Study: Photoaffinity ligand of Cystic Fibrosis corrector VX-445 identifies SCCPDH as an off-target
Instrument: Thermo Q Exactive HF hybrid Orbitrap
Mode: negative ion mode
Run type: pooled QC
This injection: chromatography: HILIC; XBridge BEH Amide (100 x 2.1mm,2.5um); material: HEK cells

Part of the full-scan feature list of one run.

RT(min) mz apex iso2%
7.96 302.101 9.4e5 2
7.96 242.080 2.8e5 -
7.99 89.024 2.4e5 -
8.02 112.985 3.1e5 -
8.20 214.048 1.1e6 1
8.21 171.006 1.2e6 -
8.26 613.161 1.0e6 8
8.28 478.090 9.7e5 -
8.28 78.959 2.4e5 -
8.28 231.931 2.4e5 -
8.29 306.077 2.1e7 5
8.29 146.045 6.9e5 -
8.29 96.969 3.1e5 -
8.29 203.067 6.4e5 -
8.29 272.089 2.5e5 -
8.30 128.034 3.0e5 -
8.30 320.062 7.6e5 3
8.30 112.985 3.2e5 -
8.31 171.006 3.1e6 1
8.31 328.058 4.5e5 6
8.31 138.984 2.7e5 -
8.31 191.019 2.7e5 -
8.31 225.061 1.2e7 2
8.31 179.055 4.1e6 2
8.31 133.013 6.9e5 -
8.32 203.067 8.6e5 -
8.32 78.959 3.6e5 -
8.32 393.072 8.8e5 5
8.32 161.045 2.7e5 -
8.33 347.059 5.3e5 -
8.33 653.141 4.1e5 -
8.33 96.969 3.5e5 -
8.33 78.959 3.1e5 -
8.34 89.024 2.5e5 -
8.34 146.045 9.4e5 -
8.35 346.056 4.7e6 -
8.35 215.032 5.1e5 -
8.35 112.985 3.2e5 -
8.42 132.029 4.4e5 -
8.44 323.029 1.1e6 2
